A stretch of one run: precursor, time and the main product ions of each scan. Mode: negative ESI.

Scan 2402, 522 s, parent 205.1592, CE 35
56.9946	2
61.9871	1
123.9010	1
125.8986	1
166.0534	2
182.0246	1
189.1276	1
205.1592	100

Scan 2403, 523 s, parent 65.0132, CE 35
64.0055	3
64.9691	1
65.0133	100

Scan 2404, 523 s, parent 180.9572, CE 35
74.9926	100
80.9156	3
140.9645	44
158.9753	16
180.9574	3

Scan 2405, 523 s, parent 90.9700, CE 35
50.0024	15
56.0422	1
59.9661	2
62.0131	1
64.0180	4
65.0134	1
74.9895	11
75.9610	2
90.9701	100

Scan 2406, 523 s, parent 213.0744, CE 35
63.9612	10
64.9691	21
65.9685	2
66.9650	1
92.0493	3
93.0527	3
136.0429	3
137.0462	2
141.0006	4
142.0042	5
146.0966	1
147.0999	7
148.1124	1
149.1156	12
156.0116	2
157.0153	2
213.0780	100

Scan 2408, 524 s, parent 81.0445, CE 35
50.9756	1
64.0180	5
65.0133	17
81.0446	100

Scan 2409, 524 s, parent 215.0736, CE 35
65.9570	12
66.9648	22
74.9926	1
92.0493	2
93.0527	4
132.9834	2
138.0388	2
139.0419	2
142.9963	4
143.9998	6
144.0081	6
147.0998	7
148.9610	13
149.1156	13
158.0074	1
159.0108	3
171.0192	1
172.0034	1
174.9409	3
188.9536	1
192.9511	2
192.9720	1
196.9237	1
215.0737	100

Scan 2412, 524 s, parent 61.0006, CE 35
60.9919	100

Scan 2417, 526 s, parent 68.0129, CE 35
50.0024	33
56.3548	1
63.4292	1
65.9973	3
68.0130	100

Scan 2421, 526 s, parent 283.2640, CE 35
61.9872	100
283.2644	100

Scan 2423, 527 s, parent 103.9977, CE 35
50.0322	22
58.0332	20
58.0560	21
60.0079	100
71.0166	23
95.9652	23

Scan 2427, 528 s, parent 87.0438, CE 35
52.6453	4
52.8298	5
61.0753	4
64.5826	4
67.6207	5
70.3008	4
74.4040	5
74.4438	4
76.4048	5
77.7468	4
78.8607	4
87.0439	100

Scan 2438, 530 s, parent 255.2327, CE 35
172.9758	1
255.2328	100

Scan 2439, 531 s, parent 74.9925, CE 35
59.9661	1
74.9926	100

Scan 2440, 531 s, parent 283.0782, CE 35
61.9871	100

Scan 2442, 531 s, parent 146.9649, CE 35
61.9871	100
65.0132	3
105.0445	4
106.0398	5

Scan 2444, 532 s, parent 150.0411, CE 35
66.0085	3
107.0351	7
108.0191	5
126.0298	17
133.0145	100
150.0412	51

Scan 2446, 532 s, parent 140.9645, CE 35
63.9612	6
74.9926	100

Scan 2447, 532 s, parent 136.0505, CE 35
61.9872	38
63.9613	20
65.0132	35
67.0290	19
77.9641	36
96.0316	36
106.0400	33
107.8730	19
109.0394	34
118.0399	43
136.0506	100

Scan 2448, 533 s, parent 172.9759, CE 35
65.0132	4
74.9926	34
90.9701	13
91.0289	4
132.0557	7
132.9833	69
150.0369	3
154.9465	100
154.9577	14
172.9760	60

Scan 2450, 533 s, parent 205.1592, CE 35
56.9946	1
59.9841	1
61.9872	2
107.0352	1
125.8986	1
148.9611	1
164.9334	1
166.0536	3
189.1281	1
205.1593	100

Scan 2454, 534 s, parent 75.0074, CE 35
59.9662	100

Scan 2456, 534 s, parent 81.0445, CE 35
64.0180	5
65.0133	20
81.0446	100

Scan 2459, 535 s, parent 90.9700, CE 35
50.0024	14
52.0668	1
59.9661	2
64.0180	2
65.0134	1
73.9177	1
74.9895	14
75.9612	1
90.9701	100

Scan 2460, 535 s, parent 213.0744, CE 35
63.9612	10
64.9691	21
65.9685	2
66.9648	1
92.0494	3
93.0527	3
136.0429	3
137.0462	2
141.0007	4
142.0042	5
146.0967	1
147.0999	8
148.1122	2
149.1156	12
156.0117	2
157.0153	2
213.0781	100

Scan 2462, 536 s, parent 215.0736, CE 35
65.9570	12
66.9648	22
74.9926	2
92.0492	3
93.0527	4
132.9832	3
138.0386	3
139.0418	2
142.9964	3
143.9997	5
144.0081	5
147.0999	9
148.9609	17
149.1155	14
158.0075	2
159.0108	2
171.0191	1
172.0031	1
174.9404	4
188.9539	2
192.9513	3
196.9241	1
215.0736	100

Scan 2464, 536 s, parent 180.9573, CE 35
74.9926	100
80.9156	4
138.0410	3
140.9646	46
158.9752	17
180.9574	4

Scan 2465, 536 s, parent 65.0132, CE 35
64.0054	2
64.9690	1
65.0133	100

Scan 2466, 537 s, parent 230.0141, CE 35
74.9927	5
89.0338	4
154.0129	7
172.0108	44
189.0141	10
190.0215	95
190.9743	7
230.0143	100

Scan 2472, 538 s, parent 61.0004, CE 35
60.9919	100

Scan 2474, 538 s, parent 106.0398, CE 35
59.9953	4
64.0180	11
65.0133	15
79.0290	1
103.9191	1
106.0399	100

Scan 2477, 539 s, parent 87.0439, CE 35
55.0323	5
73.9753	5
74.0743	4
87.0439	100

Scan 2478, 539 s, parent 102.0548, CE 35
60.9080	5
61.9871	19
73.0283	79
75.9933	13
102.0549	100

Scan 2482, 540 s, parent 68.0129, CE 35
50.0024	32
65.9973	3
68.0130	100

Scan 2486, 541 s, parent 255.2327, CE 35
74.9925	1
172.9761	1
255.2329	100

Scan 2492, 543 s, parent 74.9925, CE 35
59.9661	1
74.9926	100

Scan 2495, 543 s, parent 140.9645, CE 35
63.9612	4
74.9926	100

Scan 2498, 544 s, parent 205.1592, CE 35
56.9946	2
61.9871	5
107.0352	1
125.8986	1
164.9335	1
166.0536	2
182.0240	1
189.1282	1
205.1593	100

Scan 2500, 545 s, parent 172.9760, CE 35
74.9926	49
90.9701	17
91.0289	4
132.0556	8
132.9833	91
133.9841	4
154.9465	100
154.9576	14
172.9761	83

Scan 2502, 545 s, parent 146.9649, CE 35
61.9871	100
105.0446	5
119.0242	3

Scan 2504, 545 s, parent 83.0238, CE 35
55.8949	1
65.0133	1
68.9676	1
83.0239	100

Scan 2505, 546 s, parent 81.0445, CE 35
64.0180	5
65.0133	17
81.0446	100

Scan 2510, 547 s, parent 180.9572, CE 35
74.9926	100
80.9157	8
140.9647	43
158.9754	15

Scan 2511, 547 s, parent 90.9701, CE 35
50.0024	13
52.9449	1
59.9661	2
64.0180	2
65.0134	1
67.9535	1
70.9526	1
70.9670	1
74.9896	15
75.8885	1
75.9610	3
87.8917	1
90.9701	100

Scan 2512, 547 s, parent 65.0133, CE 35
64.0055	3
64.9691	1
65.0133	100

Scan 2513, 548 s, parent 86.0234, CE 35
50.1308	10
54.8023	10
57.4811	10
59.7871	9
66.2458	9
74.2124	11
81.1221	12
86.0236	100

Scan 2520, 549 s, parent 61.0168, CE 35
60.9919	100

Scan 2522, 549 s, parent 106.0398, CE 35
50.9546	1
53.9974	1
59.9953	9
64.0180	10
65.0133	17
68.9170	1
71.9328	1
75.0943	1
82.1054	1
103.9190	3
106.0399	100

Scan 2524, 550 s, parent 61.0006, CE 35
60.9919	100

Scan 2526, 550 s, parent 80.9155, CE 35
64.0181	1
65.0133	4
80.9156	100

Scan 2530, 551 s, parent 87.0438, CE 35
52.2627	4
57.2443	4
65.7793	4
71.3270	4
73.9145	4
87.0439	100

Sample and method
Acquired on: Q Exactive
Run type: standard
Method: HILIC negative mode DDA
Material: standard mix of compounds in water
Sample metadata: sample source: Standards; chromatography: HILIC; SeQuant ZIC- pHILIC (150 x 2.1mm,5um)
Dataset: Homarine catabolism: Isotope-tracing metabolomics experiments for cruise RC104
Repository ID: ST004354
